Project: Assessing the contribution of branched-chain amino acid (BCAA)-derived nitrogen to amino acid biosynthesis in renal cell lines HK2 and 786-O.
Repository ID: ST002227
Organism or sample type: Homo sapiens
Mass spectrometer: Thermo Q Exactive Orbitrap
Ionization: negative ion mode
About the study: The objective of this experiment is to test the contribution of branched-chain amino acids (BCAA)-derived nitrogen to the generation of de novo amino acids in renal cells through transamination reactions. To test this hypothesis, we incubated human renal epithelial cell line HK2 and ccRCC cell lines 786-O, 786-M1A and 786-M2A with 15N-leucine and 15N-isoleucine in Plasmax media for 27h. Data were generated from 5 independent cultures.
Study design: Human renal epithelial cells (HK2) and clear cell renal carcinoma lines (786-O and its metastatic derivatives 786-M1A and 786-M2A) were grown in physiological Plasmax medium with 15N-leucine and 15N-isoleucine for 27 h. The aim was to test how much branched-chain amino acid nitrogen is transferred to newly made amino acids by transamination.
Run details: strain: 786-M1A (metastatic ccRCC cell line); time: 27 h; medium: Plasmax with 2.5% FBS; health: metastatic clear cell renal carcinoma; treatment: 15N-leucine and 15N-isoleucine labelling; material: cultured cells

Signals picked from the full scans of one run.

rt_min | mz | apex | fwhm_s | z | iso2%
11.12 | 273.991 | 6.8e4 | 18 | - | -
11.14 | 404.103 | 1.7e5 | 19 | - | -
11.14 | 135.970 | 1.2e5 | 63 | - | -
11.14 | 350.860 | 1.1e5 | 28 | - | -
11.14 | 330.860 | 8.7e4 | 21 | - | -
11.14 | 172.142 | 6.3e4 | 34 | - | -
11.14 | 278.000 | 5.6e4 | 14 | - | -
11.14 | 391.907 | 5.3e4 | 20 | - | -
11.16 | 95.980 | 4.9e5 | 73 | - | -
11.16 | 76.970 | 3.3e5 | 20 | - | -
11.16 | 252.883 | 2.1e5 | 29 | - | -
11.16 | 343.090 | 1.0e5 | 11 | - | -
11.18 | 146.024 | 2.5e5 | 88 | - | -
11.18 | 104.035 | 1.9e5 | 23 | - | -
11.18 | 140.978 | 8.7e4 | 26 | - | -
11.18 | 343.124 | 6.5e4 | 13 | - | -
11.20 | 126.905 | 4.5e5 | 8 | - | -
11.20 | 254.881 | 1.9e5 | 33 | - | -
11.20 | 80.917 | 1.8e5 | 23 | - | -
11.20 | 94.993 | 1.1e5 | 5 | - | -
11.20 | 219.185 | 8.0e4 | 20 | - | -
11.20 | 314.929 | 6.5e4 | 20 | - | -
11.22 | 142.917 | 1.1e5 | 29 | - | -
11.22 | 172.949 | 6.3e4 | 10 | - | -
11.24 | 144.975 | 3.7e5 | 25 | - | -
11.24 | 154.027 | 3.3e5 | 21 | - | -
11.24 | 164.035 | 2.6e5 | 57 | - | -
11.24 | 78.959 | 1.3e5 | 11 | - | -
11.24 | 219.163 | 8.6e4 | 19 | - | -
11.26 | 152.011 | 7.8e4 | 26 | - | -
11.26 | 94.970 | 5.1e4 | 30 | - | -
11.28 | 182.058 | 6.4e5 | 26 | 1 | -
11.28 | 122.985 | 9.5e4 | 23 | - | -
11.30 | 129.092 | 4.9e5 | 40 | - | -
11.30 | 155.946 | 1.7e5 | 50 | - | -
11.30 | 116.035 | 9.0e4 | 58 | - | -
11.30 | 262.144 | 7.8e4 | 53 | - | -
11.30 | 328.878 | 7.3e4 | 21 | - | -
11.30 | 168.042 | 6.1e4 | 18 | - | -
11.30 | 172.965 | 5.6e4 | 10 | - | -
11.30 | 370.868 | 5.2e4 | 14 | - | -
11.33 | 334.125 | 3.7e5 | 11 | 1 | -
11.33 | 103.003 | 1.2e5 | 47 | - | -
11.33 | 229.082 | 6.8e4 | 11 | - | -
11.33 | 101.980 | 5.1e4 | 13 | - | -
11.35 | 95.980 | 5.2e5 | 29 | - | -
11.35 | 78.919 | 1.9e5 | 27 | - | -
11.35 | 154.036 | 1.0e5 | 57 | - | -
11.35 | 332.858 | 8.6e4 | 23 | - | -
11.35 | 274.880 | 7.4e4 | 28 | - | -
11.35 | 145.050 | 7.4e4 | 71 | - | -
11.35 | 245.062 | 6.5e4 | 23 | - | -
11.35 | 312.913 | 5.3e4 | 15 | - | -
11.37 | 84.009 | 6.3e5 | 155 | - | -
11.37 | 171.006 | 4.8e5 | 14 | - | -
11.37 | 146.965 | 4.6e5 | 20 | - | -
11.37 | 144.975 | 4.1e5 | 155 | - | -
11.37 | 294.903 | 1.3e5 | 24 | - | -
11.37 | 140.919 | 1.3e5 | 28 | - | -
11.37 | 253.049 | 1.2e5 | 13 | - | -
11.37 | 334.895 | 1.1e5 | 20 | - | -
11.37 | 178.815 | 9.5e4 | 29 | - | -
11.37 | 262.906 | 8.1e4 | 28 | - | -
11.37 | 176.817 | 6.8e4 | 45 | - | -
11.37 | 147.022 | 5.8e4 | 14 | - | -
11.37 | 394.850 | 5.3e4 | 14 | - | -
11.39 | 300.048 | 1.4e5 | 18 | - | -
11.39 | 215.837 | 1.2e5 | 90 | - | -
11.39 | 223.133 | 7.5e4 | 66 | - | -
11.39 | 400.867 | 6.6e4 | 18 | - | -
11.39 | 137.035 | 6.1e4 | 42 | - | -
11.39 | 270.888 | 5.0e4 | 15 | - | -
11.41 | 99.008 | 2.5e5 | 6 | - | -
11.41 | 103.040 | 2.4e5 | 18 | - | -
11.41 | 94.993 | 1.2e5 | 5 | - | -
11.41 | 280.103 | 8.7e4 | 14 | - | -
11.41 | 180.812 | 5.4e4 | 13 | - | -
11.43 | 125.900 | 2.8e5 | 14 | - | -
11.43 | 323.028 | 5.6e4 | 10 | - | -
11.45 | 80.916 | 2.1e5 | 10 | - | -
11.47 | 166.995 | 2.2e5 | 10 | - | -
11.47 | 145.019 | 1.5e5 | 8 | - | -
11.47 | 227.936 | 1.4e5 | 11 | - | -
11.47 | 144.996 | 1.2e5 | 11 | - | -
11.47 | 120.045 | 7.5e4 | 54 | - | -
11.47 | 229.991 | 5.1e4 | 10 | - | -
11.49 | 179.081 | 1.3e5 | 14 | - | -
11.49 | 239.016 | 9.1e4 | 19 | - | -
11.49 | 93.019 | 5.7e4 | 26 | - | -
11.51 | 99.008 | 5.3e5 | 8 | - | -
11.51 | 487.099 | 3.2e5 | 10 | 1 | -
11.51 | 114.056 | 2.7e5 | 153 | - | -
11.51 | 258.037 | 1.9e5 | 11 | - | -
11.51 | 235.013 | 1.4e5 | 10 | - | -
11.51 | 241.030 | 1.3e5 | 14 | - | -
11.51 | 259.021 | 8.6e4 | 15 | - | -
11.51 | 245.027 | 8.1e4 | 15 | - | -
11.51 | 257.033 | 7.7e4 | 16 | - | -
11.51 | 144.030 | 7.4e4 | 14 | - | -
11.51 | 179.041 | 7.3e4 | 14 | - | -
11.51 | 396.955 | 6.9e4 | 13 | - | -
11.51 | 343.979 | 5.4e4 | 8 | - | -
11.51 | 97.029 | 5.2e4 | 9 | - | -
11.51 | 179.037 | 5.2e4 | 8 | - | -
11.51 | 284.098 | 5.0e4 | 9 | - | -
11.53 | 105.936 | 7.7e5 | 55 | - | -
11.53 | 260.979 | 6.3e5 | 19 | - | -
11.53 | 134.047 | 4.8e5 | 20 | - | -
11.53 | 278.980 | 4.5e5 | 15 | 1 | -
11.53 | 201.037 | 4.0e5 | 13 | - | -
11.53 | 154.062 | 3.2e5 | 38 | - | -
11.53 | 169.098 | 2.9e5 | 50 | 1 | -
11.53 | 94.993 | 1.5e5 | 9 | - | -
11.53 | 344.975 | 1.5e5 | 14 | - | -
11.53 | 141.019 | 1.5e5 | 13 | - | -
11.53 | 263.037 | 1.4e5 | 13 | - | -
11.53 | 281.150 | 1.3e5 | 77 | 1 | -
11.53 | 195.050 | 1.2e5 | 52 | - | -
11.53 | 113.024 | 1.1e5 | 20 | - | -
11.53 | 132.923 | 1.1e5 | 49 | - | -
11.53 | 143.034 | 9.9e4 | 69 | - | -
11.53 | 219.048 | 9.6e4 | 14 | - | -
11.53 | 219.163 | 9.2e4 | 11 | - | -
11.53 | 203.067 | 7.4e4 | 16 | - | -
11.53 | 86.024 | 6.8e4 | 55 | - | -
11.53 | 171.040 | 6.7e4 | 10 | - | -
11.53 | 118.918 | 6.2e4 | 11 | - | -
11.53 | 307.001 | 6.2e4 | 8 | - | -
11.53 | 223.045 | 5.5e4 | 15 | - | -
11.53 | 222.061 | 5.1e4 | 5 | - | -
11.56 | 221.011 | 3.5e5 | 16 | - | -
11.56 | 367.104 | 2.5e5 | 8 | - | -
11.56 | 135.045 | 2.4e5 | 268 | - | -
11.56 | 225.061 | 2.4e5 | 13 | - | -
11.56 | 145.020 | 1.9e5 | 10 | - | -
11.56 | 316.999 | 1.4e5 | 14 | - | -
11.56 | 159.029 | 1.2e5 | 18 | - | -
11.56 | 346.055 | 1.1e5 | 20 | - | -
11.56 | 135.029 | 9.3e4 | 44 | - | -
11.56 | 473.238 | 7.5e4 | 13 | - | -
11.56 | 265.147 | 7.2e4 | 19 | - | -
11.56 | 168.049 | 6.2e4 | 50 | - | -
11.56 | 428.025 | 5.6e4 | 11 | - | -
11.56 | 121.065 | 5.4e4 | 26 | - | -
11.58 | 258.981 | 5.8e5 | 19 | - | -
11.58 | 102.056 | 5.0e5 | 37 | - | -
11.58 | 293.175 | 4.2e5 | 61 | 1 | -
11.58 | 429.057 | 4.1e5 | 11 | - | -
11.58 | 125.024 | 2.7e5 | 14 | - | -
11.58 | 239.076 | 1.8e5 | 13 | - | -
11.58 | 349.161 | 1.6e5 | 15 | - | -
11.58 | 118.051 | 1.0e5 | 48 | - | -
11.58 | 177.040 | 9.5e4 | 19 | - | -
11.58 | 134.961 | 8.6e4 | 55 | - | -
11.58 | 149.045 | 7.8e4 | 8 | - | -
11.58 | 366.108 | 6.6e4 | 6 | - | -
11.58 | 266.998 | 6.5e4 | 14 | - | -
11.58 | 190.972 | 6.4e4 | 10 | - | -
11.58 | 136.991 | 5.2e4 | 9 | - | -
11.60 | 417.187 | 4.1e5 | 14 | 1 | -
11.60 | 125.900 | 3.0e5 | 21 | - | -
11.60 | 238.127 | 2.5e5 | 54 | - | -
11.60 | 239.022 | 2.1e5 | 16 | - | -
11.60 | 283.029 | 2.0e5 | 13 | - | -
11.60 | 78.959 | 1.7e5 | 14 | - | -
11.60 | 240.143 | 1.3e5 | 57 | - | -
11.60 | 159.066 | 1.0e5 | 74 | - | -
11.60 | 361.006 | 7.7e4 | 11 | - | -
11.60 | 131.034 | 7.2e4 | 50 | - | -
11.62 | 126.905 | 4.9e5 | 49 | - | -
11.62 | 179.031 | 1.8e5 | 14 | - | -
11.62 | 188.092 | 1.7e5 | 20 | - | -
11.62 | 170.082 | 1.1e5 | 53 | - | -
11.62 | 246.967 | 9.9e4 | 11 | - | -
11.62 | 639.545 | 8.4e4 | 4 | - | -
11.62 | 628.554 | 7.4e4 | 10 | - | -
11.62 | 244.118 | 7.3e4 | 8 | - | -
11.62 | 298.989 | 5.9e4 | 11 | - | -
11.62 | 260.128 | 5.8e4 | 33 | - | -
11.62 | 191.055 | 5.5e4 | 15 | - | -
11.62 | 313.043 | 5.3e4 | 6 | - | -
11.64 | 650.037 | 3.0e5 | 13 | - | -
11.64 | 249.149 | 1.8e5 | 404 | - | -
11.64 | 672.018 | 1.4e5 | 11 | 1 | -
11.64 | 396.113 | 7.3e4 | 14 | - | -
11.64 | 215.092 | 6.7e4 | 15 | - | -
11.64 | 632.070 | 6.6e4 | 10 | - | -
11.64 | 238.108 | 6.3e4 | 24 | - | -
11.64 | 245.102 | 5.9e4 | 9 | - | -
11.64 | 93.018 | 5.3e4 | 8 | - | -
11.66 | 232.010 | 1.9e5 | 11 | - | -
11.66 | 411.089 | 1.2e5 | 14 | - | -
11.66 | 710.046 | 8.5e4 | 10 | 1 | -
11.66 | 116.959 | 7.8e4 | 42 | - | -
11.66 | 644.019 | 7.2e4 | 11 | - | -
11.66 | 639.044 | 6.4e4 | 8 | - | -
11.66 | 421.226 | 5.3e4 | 24 | - | -
11.68 | 129.019 | 2.3e5 | 15 | - | -
11.68 | 208.934 | 2.1e5 | 11 | - | -
11.68 | 179.065 | 1.4e5 | 19 | - | -
11.68 | 132.867 | 1.1e5 | 9 | - | -
11.68 | 124.007 | 1.0e5 | 15 | - | -
11.68 | 192.017 | 8.4e4 | 11 | - | -
11.68 | 286.911 | 7.3e4 | 10 | - | -
11.68 | 134.894 | 6.8e4 | 10 | - | -
11.68 | 172.964 | 5.0e4 | 15 | - | -
11.70 | 78.919 | 2.0e5 | 16 | - | -
11.70 | 94.993 | 1.4e5 | 9 | - | -
11.70 | 651.036 | 1.1e5 | 11 | - | -
11.70 | 219.163 | 1.0e5 | 14 | - | -
11.70 | 201.076 | 5.3e4 | 15 | - | -
11.72 | 196.902 | 1.7e5 | 64 | - | -
11.72 | 370.868 | 5.0e4 | 14 | - | -
11.74 | 233.923 | 2.6e5 | 49 | 1 | -
11.74 | 192.911 | 2.0e5 | 28 | - | -
11.74 | 391.907 | 6.5e4 | 16 | - | -
11.76 | 195.905 | 6.1e5 | 62 | - | -
11.76 | 310.901 | 2.7e5 | 18 | - | -
11.76 | 80.917 | 2.4e5 | 23 | - | -
11.76 | 252.883 | 1.7e5 | 21 | - | -
11.76 | 292.891 | 1.4e5 | 18 | - | -
11.76 | 118.926 | 7.4e4 | 14 | - | -
11.76 | 270.888 | 5.5e4 | 19 | - | -
11.79 | 613.139 | 4.6e5 | 10 | 1 | -
11.79 | 313.930 | 4.2e5 | 20 | - | -
11.79 | 332.858 | 8.0e4 | 15 | - | -
11.79 | 330.860 | 6.6e4 | 20 | - | -
11.79 | 635.120 | 6.1e4 | 6 | - | -
11.79 | 314.930 | 5.4e4 | 19 | - | -
11.81 | 229.011 | 2.7e5 | 28 | - | -
11.81 | 273.882 | 2.0e5 | 25 | - | -
11.81 | 94.993 | 1.4e5 | 10 | - | -
11.81 | 350.859 | 1.4e5 | 20 | - | -
11.81 | 274.880 | 8.0e4 | 18 | - | -
11.81 | 94.977 | 6.9e4 | 19 | - | -
11.83 | 96.977 | 3.4e5 | 23 | - | -
11.83 | 76.970 | 3.2e5 | 13 | - | -
11.83 | 156.942 | 3.0e5 | 62 | - | -
11.83 | 117.928 | 2.2e5 | 55 | - | -
11.83 | 234.921 | 1.5e5 | 24 | - | -
11.83 | 312.913 | 6.2e4 | 20 | - | -
11.83 | 101.980 | 5.7e4 | 15 | - | -
11.85 | 78.919 | 2.0e5 | 15 | - | -
11.85 | 184.967 | 1.8e5 | 82 | - | -
11.85 | 222.914 | 1.6e5 | 27 | - | -
11.85 | 142.917 | 1.4e5 | 15 | - | -
11.85 | 400.867 | 1.1e5 | 15 | - | -
11.85 | 143.915 | 9.7e4 | 23 | - | -
11.85 | 114.934 | 9.7e4 | 54 | - | -
11.87 | 146.965 | 4.9e5 | 15 | - | -
11.87 | 228.931 | 3.7e5 | 20 | - | -
11.87 | 328.878 | 1.5e5 | 18 | - | -
11.89 | 162.959 | 2.8e5 | 23 | - | -
11.89 | 122.967 | 1.7e5 | 28 | - | -
11.89 | 141.923 | 5.2e4 | 18 | - | -
11.91 | 89.024 | 7.1e5 | 6 | - | -
11.91 | 125.899 | 1.9e5 | 15 | - | -
11.91 | 93.018 | 6.3e4 | 20 | - | -
11.93 | 95.980 | 4.2e5 | 23 | - | -
11.93 | 76.970 | 2.7e5 | 24 | - | -
11.93 | 334.895 | 1.8e5 | 19 | - | -
11.93 | 188.938 | 1.5e5 | 27 | - | -
11.93 | 206.949 | 8.6e4 | 19 | - | -
11.93 | 196.909 | 7.8e4 | 25 | - | -
11.93 | 268.923 | 6.7e4 | 16 | - | -
11.93 | 355.040 | 5.1e4 | 6 | - | -
11.95 | 84.009 | 6.7e5 | 19 | - | -
11.95 | 98.024 | 2.9e5 | 100 | - | -
11.95 | 88.040 | 2.2e5 | 162 | - | -
11.95 | 87.008 | 2.1e5 | 14 | - | -
11.95 | 294.903 | 1.7e5 | 18 | - | -
11.95 | 262.906 | 1.3e5 | 20 | - | -
11.95 | 454.570 | 1.0e5 | 9 | 2 | -
11.95 | 194.988 | 9.8e4 | 5 | - | -
11.95 | 394.850 | 9.5e4 | 19 | - | -
11.95 | 219.185 | 8.9e4 | 10 | - | -
11.95 | 136.021 | 8.0e4 | 11 | - | -
11.95 | 300.952 | 6.6e4 | 5 | - | -
11.95 | 261.108 | 6.4e4 | 9 | - | -
11.95 | 114.990 | 5.2e4 | 10 | - | -
11.97 | 236.987 | 2.2e5 | 11 | - | -
11.97 | 133.055 | 2.1e5 | 10 | - | -
11.97 | 132.973 | 1.4e5 | 6 | - | -
11.97 | 125.097 | 8.7e4 | 69 | - | -
11.97 | 314.965 | 7.2e4 | 9 | - | -
11.97 | 139.975 | 6.1e4 | 11 | - | -
12.00 | 133.020 | 5.2e5 | 11 | - | -
12.00 | 217.991 | 3.1e5 | 8 | - | -
12.00 | 154.996 | 2.1e5 | 10 | - | -
12.00 | 166.957 | 1.5e5 | 63 | - | -
12.00 | 96.960 | 1.0e5 | 58 | - | -
12.02 | 384.956 | 2.6e5 | 11 | - | -
12.02 | 107.050 | 1.5e5 | 414 | - | -
12.02 | 264.907 | 9.5e4 | 6 | - | -
12.02 | 155.071 | 7.9e4 | 39 | - | -
12.04 | 289.017 | 4.5e5 | 4 | - | -
12.04 | 80.011 | 2.6e5 | 334 | - | -
12.04 | 215.936 | 2.4e5 | 11 | - | -
12.04 | 224.915 | 1.9e5 | 5 | - | -
12.04 | 87.008 | 1.6e5 | 87 | - | -
12.04 | 223.027 | 1.1e5 | 14 | - | -
12.04 | 222.764 | 8.2e4 | 9 | - | -
12.06 | 275.021 | 7.6e5 | 6 | - | -
12.06 | 331.947 | 5.6e5 | 5 | - | -
12.06 | 308.991 | 4.3e5 | 4 | - | -
12.06 | 140.011 | 3.7e5 | 15 | - | -
12.06 | 232.939 | 2.8e5 | 5 | - | -
12.06 | 274.024 | 2.0e5 | 6 | - | -
12.06 | 260.891 | 1.1e5 | 6 | - | -
12.06 | 221.946 | 6.8e4 | 11 | - | -
12.08 | 132.997 | 4.0e5 | 10 | - | -
12.08 | 272.946 | 2.4e5 | 5 | - | -
12.08 | 274.871 | 2.0e5 | 5 | - | -
12.08 | 135.081 | 1.4e5 | 83 | - | -
12.08 | 554.820 | 1.1e5 | 10 | - | -
12.08 | 456.845 | 1.0e5 | 6 | - | -
12.08 | 216.980 | 8.5e4 | 5 | - | -
12.08 | 352.849 | 7.6e4 | 4 | - | -
12.08 | 268.915 | 6.0e4 | 5 | - | -
12.10 | 172.024 | 1.9e5 | 19 | - | -
12.10 | 133.032 | 1.7e5 | 15 | - | -
12.10 | 254.936 | 9.5e4 | 8 | - | -
12.10 | 200.942 | 9.2e4 | 5 | - | -
12.10 | 574.795 | 5.6e4 | 6 | - | -
12.12 | 103.999 | 5.5e5 | 40 | - | -
12.12 | 221.059 | 3.4e5 | 11 | - | -
12.12 | 152.986 | 3.1e5 | 23 | - | -
12.12 | 238.976 | 1.6e5 | 8 | - | -
12.12 | 326.988 | 8.5e4 | 8 | - | -
12.12 | 182.996 | 5.8e4 | 8 | - | -
12.12 | 166.974 | 5.5e4 | 8 | - | -
12.12 | 194.996 | 5.2e4 | 30 | - | -
12.14 | 129.092 | 5.8e5 | 83 | - | -
12.14 | 221.149 | 7.8e4 | 35 | - | -
12.14 | 185.081 | 7.6e4 | 11 | - | -
12.16 | 196.928 | 1.2e5 | 19 | - | -
12.16 | 149.060 | 7.7e4 | 6 | - | -
12.16 | 428.023 | 6.9e4 | 5 | - | -
12.16 | 264.159 | 6.5e4 | 19 | - | -
12.19 | 259.021 | 5.1e5 | 13 | - | -
12.19 | 632.780 | 1.7e5 | 21 | - | -
12.19 | 706.810 | 1.1e5 | 11 | - | -
12.19 | 176.959 | 9.3e4 | 20 | - | -
12.21 | 488.876 | 3.9e5 | 26 | - | -
12.21 | 194.920 | 1.3e5 | 15 | - | -
12.21 | 199.133 | 7.8e4 | 58 | - | -
12.21 | 216.915 | 7.2e4 | 13 | - | -
12.23 | 96.966 | 6.1e5 | 10 | - | -
12.23 | 510.858 | 4.2e5 | 36 | - | -
12.23 | 356.998 | 2.5e5 | 11 | - | -
12.23 | 608.835 | 1.9e5 | 36 | - | -
12.23 | 352.889 | 1.6e5 | 55 | - | -
12.23 | 194.958 | 1.5e5 | 8 | - | -
12.23 | 728.792 | 1.4e5 | 39 | - | -
12.23 | 189.003 | 9.8e4 | 6 | - | -
12.23 | 96.995 | 9.1e4 | 35 | - | -
12.23 | 187.900 | 6.6e4 | 31 | - | -
12.23 | 412.856 | 6.5e4 | 10 | - | -
12.25 | 198.917 | 6.3e5 | 31 | - | -
12.25 | 394.845 | 4.7e5 | 19 | - | -
12.25 | 232.893 | 2.7e5 | 30 | - | -
12.25 | 255.912 | 2.1e5 | 20 | - | -
12.25 | 189.051 | 1.5e5 | 10 | - | -
12.25 | 296.868 | 1.2e5 | 16 | - | -
12.25 | 454.837 | 1.0e5 | 20 | - | -
12.25 | 436.826 | 9.9e4 | 11 | - | -
12.25 | 392.903 | 9.7e4 | 13 | - | -
12.25 | 315.878 | 9.7e4 | 13 | - | -
12.25 | 428.845 | 8.3e4 | 13 | - | -
12.25 | 214.070 | 7.6e4 | 16 | - | -
12.25 | 454.812 | 6.9e4 | 18 | - | -
12.27 | 610.798 | 4.5e5 | 23 | - | -
12.27 | 356.861 | 1.9e5 | 16 | - | -
12.27 | 523.997 | 1.6e5 | 16 | 1 | -
12.27 | 374.846 | 1.1e5 | 8 | - | -
12.27 | 201.975 | 1.0e5 | 13 | - | -
12.27 | 312.890 | 9.9e4 | 6 | - | -
12.27 | 156.936 | 8.5e4 | 20 | - | -
12.27 | 691.776 | 8.1e4 | 18 | - | -
12.27 | 335.100 | 7.5e4 | 9 | - | -
12.29 | 152.926 | 7.9e5 | 67 | - | -
12.29 | 121.029 | 7.8e5 | 26 | - | -
12.29 | 445.052 | 5.6e5 | 10 | 1 | -
12.29 | 180.951 | 4.6e5 | 45 | - | -
12.29 | 234.913 | 3.3e5 | 30 | - | -
12.29 | 175.946 | 2.7e5 | 26 | - | -
12.29 | 125.900 | 2.6e5 | 23 | - | -
12.29 | 294.871 | 2.0e5 | 53 | - | -
12.29 | 432.855 | 1.9e5 | 26 | - | -
12.29 | 212.889 | 1.2e5 | 24 | - | -
12.29 | 214.882 | 1.1e5 | 9 | - | -
12.29 | 256.916 | 9.9e4 | 15 | - | -
12.29 | 652.754 | 9.3e4 | 14 | - | -
12.29 | 332.890 | 8.5e4 | 14 | - | -
12.29 | 132.946 | 7.8e4 | 21 | - | -
12.29 | 176.910 | 7.7e4 | 23 | - | -
12.29 | 316.876 | 7.6e4 | 15 | - | -
12.31 | 176.926 | 4.5e5 | 16 | - | -
12.31 | 178.939 | 4.0e5 | 28 | - | -
12.31 | 427.017 | 3.8e5 | 33 | - | -
